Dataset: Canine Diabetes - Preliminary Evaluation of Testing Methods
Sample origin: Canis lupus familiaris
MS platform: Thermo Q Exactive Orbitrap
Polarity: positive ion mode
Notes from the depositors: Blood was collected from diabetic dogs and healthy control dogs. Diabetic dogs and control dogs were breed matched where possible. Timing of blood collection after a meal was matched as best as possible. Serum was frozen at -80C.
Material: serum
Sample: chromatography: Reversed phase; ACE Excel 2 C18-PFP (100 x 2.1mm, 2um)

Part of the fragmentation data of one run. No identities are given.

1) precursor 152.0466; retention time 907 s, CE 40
+++ (over 40%): 88.0043 97.0095. ++ (10 to 40%): 89.0020 98.0072 106.0145 111.0201 115.9638 133.9745. + (up to 10%): 78.9988 116.9719 117.9594 138.9797.

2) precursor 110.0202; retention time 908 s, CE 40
+++ (over 40%): 87.0040 88.0043 97.0096. ++ (10 to 40%): 96.0092 106.0151. + (up to 10%): 69.0446 84.0030.

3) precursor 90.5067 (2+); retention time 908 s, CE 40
+++ (over 40%): 67.1842 73.6855 77.4481 116.0927 135.2471 150.0712 175.6067.

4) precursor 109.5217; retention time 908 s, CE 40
+++ (over 40%): 87.0040. ++ (10 to 40%): 74.9976 84.0030 96.0094. + (up to 10%): 69.0447 71.9404 72.9372 98.0134.

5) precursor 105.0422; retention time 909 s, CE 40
+++ (over 40%): 64.0159 105.0446. ++ (10 to 40%): 58.0655. + (up to 10%): 60.0809 77.9490.

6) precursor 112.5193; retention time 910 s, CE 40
+++ (over 40%): 89.0020 98.0073. ++ (10 to 40%): 83.0605 97.0099 99.0061 107.0128. + (up to 10%): 60.9423.

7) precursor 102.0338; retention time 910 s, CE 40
+++ (over 40%): 60.0448. ++ (10 to 40%): 59.0606. + (up to 10%): 61.0399 61.0480.

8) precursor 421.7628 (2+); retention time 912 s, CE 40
+++ (over 40%): 86.0963 125.0960 506.3603. ++ (10 to 40%): 71.0728 71.0855 124.9997 140.9841 149.0228 163.0159 174.9895 184.0733 189.0050 507.3586. + (up to 10%): 61.8777 67.0543 81.0695 98.9842 131.0000 143.0004 143.1069 154.9997 157.0159 169.0157 178.4699 212.1132 239.0555 240.3560 269.3472 337.1700 363.0923 727.7550.

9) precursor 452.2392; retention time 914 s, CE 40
+++ (over 40%): 77.0417 79.0210 93.0367 452.2381. ++ (10 to 40%): 59.0315 61.0107 75.0262 91.0575 149.0229. + (up to 10%): 89.1134 92.0824 132.0921 197.1022 291.1111.

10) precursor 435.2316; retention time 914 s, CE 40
+++ (over 40%): 77.0417 91.0575 93.0367. ++ (10 to 40%): 59.0315 61.0107 75.0261 79.0210 86.0966 411.2139. + (up to 10%): 55.0546 62.9900 67.0545 73.0469 77.0055 78.0414 92.0568 94.0364 95.0160 100.0577 105.0731 116.0526 412.2146.

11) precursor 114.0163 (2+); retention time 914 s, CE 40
+++ (over 40%): 71.0291 83.0605 90.0006 91.0006 99.0058 100.0059. ++ (10 to 40%): 74.0599 80.0346 82.5371 93.9928 119.9573 121.9661 123.9648. + (up to 10%): 51.4302 56.6719 73.0762 144.5392 159.7945 162.0379 199.9466.

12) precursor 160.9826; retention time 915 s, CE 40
+++ (over 40%): 97.0952 107.0140 120.0557.

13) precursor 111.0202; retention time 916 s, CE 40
+++ (over 40%): 88.0042 97.0097. ++ (10 to 40%): 87.0041 98.0073 106.0150. + (up to 10%): 53.0671 62.0498 89.0017 96.8806.

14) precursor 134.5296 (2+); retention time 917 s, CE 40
+++ (over 40%): 90.0008 99.0059 100.0058. ++ (10 to 40%): 91.0007 101.5086 102.5084 108.0114 109.0112 110.5138 111.5136 119.9573 137.9673. + (up to 10%): 99.5078 102.0105 113.0167 120.9653 121.9570 122.9643 139.9668.

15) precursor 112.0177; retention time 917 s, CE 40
+++ (over 40%): 88.0044 89.0021 97.0096 98.0073. ++ (10 to 40%): 50.9874.

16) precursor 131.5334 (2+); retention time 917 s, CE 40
+++ (over 40%): 88.0043 97.0096. ++ (10 to 40%): 89.0021 98.0072 99.5121 106.0146 108.5175 115.9638 133.9744. + (up to 10%): 100.5100 116.9720 117.9594 138.9797.

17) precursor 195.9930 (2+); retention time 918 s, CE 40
+++ (over 40%): 68.9429 102.9478 125.9642 155.9738. ++ (10 to 40%): 51.9404 67.9351 72.9370 85.9457 95.0491 103.9558 119.9511 126.9719 143.9747 144.9827 149.9616 160.9273 167.9719 176.9800 178.9912 246.8543 262.8029 308.5262 373.2079 373.6923.

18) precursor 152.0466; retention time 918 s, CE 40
+++ (over 40%): 88.0043 97.0096. ++ (10 to 40%): 89.0020 98.0072 106.0146 111.0202 115.9638 133.9745. + (up to 10%): 78.9989 100.0143 116.9719 117.9594 138.9798.

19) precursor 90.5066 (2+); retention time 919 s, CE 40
+++ (over 40%): 110.2509.

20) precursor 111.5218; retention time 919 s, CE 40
+++ (over 40%): 88.0042 97.0095 98.0073. ++ (10 to 40%): 89.0021. + (up to 10%): 91.1110 106.0150 107.0124.

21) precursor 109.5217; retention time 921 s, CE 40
+++ (over 40%): 87.0040. ++ (10 to 40%): 69.0449 74.9976 84.0028 96.0094 98.0137. + (up to 10%): 71.9402 72.9374 77.9987.

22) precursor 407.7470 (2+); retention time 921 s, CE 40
+++ (over 40%): 86.0963 149.0230 478.3273. ++ (10 to 40%): 57.0700 58.2439 59.4673 61.6753 69.1189 69.9726 70.0241 71.0730 75.4953 90.0133 93.0367 131.0009 137.1571 142.6645 147.8905 152.5747 163.0158 184.0732 223.7760 337.1653 345.1922 464.8790 662.9337 814.5614.

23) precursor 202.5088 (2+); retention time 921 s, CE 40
+++ (over 40%): 77.3790 82.3044 233.2608 261.2659 344.0929 391.4094.

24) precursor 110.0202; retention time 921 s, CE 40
+++ (over 40%): 87.0040 88.0040 97.0095. ++ (10 to 40%): 74.9975 96.0092 98.0133 106.0150. + (up to 10%): 101.0209.

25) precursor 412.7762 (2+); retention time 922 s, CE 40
+++ (over 40%): 68.7276 86.0966 95.4397 98.1916 120.6097 147.5073 158.9017 187.7652 316.9149 337.2053.

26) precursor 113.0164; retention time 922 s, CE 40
+++ (over 40%): 89.0018 98.0069. ++ (10 to 40%): 64.0561 83.0604 90.0008 95.0598 99.0061.

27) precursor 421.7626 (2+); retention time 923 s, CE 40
+++ (over 40%): 86.0965 506.3616. ++ (10 to 40%): 71.0731 124.9997 143.0000 163.0158 184.0735 189.0052 507.3665. + (up to 10%): 67.0545 85.1013 90.1158 92.0762 98.9841 102.0912 120.7758 131.0006 140.9843 153.0208 154.9996 157.0159 169.0157 174.9895 183.0319 185.0103 187.0058 203.0209 225.0394 239.0586 337.1676 405.5525 412.4519 506.4315 711.7211 762.2917 836.4172.

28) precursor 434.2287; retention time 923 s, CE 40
+++ (over 40%): 77.0418 91.0575 93.0367. ++ (10 to 40%): 59.0314 61.0107 73.0469 75.0262 79.0210 105.0731 411.2141. + (up to 10%): 55.0547 62.9898 69.0699 77.0055 86.0964 95.0160 100.0575 116.0526 412.2148 434.2285.

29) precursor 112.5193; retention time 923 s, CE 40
+++ (over 40%): 89.0018 98.0070. ++ (10 to 40%): 83.0602 99.0056. + (up to 10%): 59.9306 90.0008 97.0095.

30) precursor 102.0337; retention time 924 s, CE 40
+++ (over 40%): 60.0447. ++ (10 to 40%): 59.0606. + (up to 10%): 61.0397 61.0480.
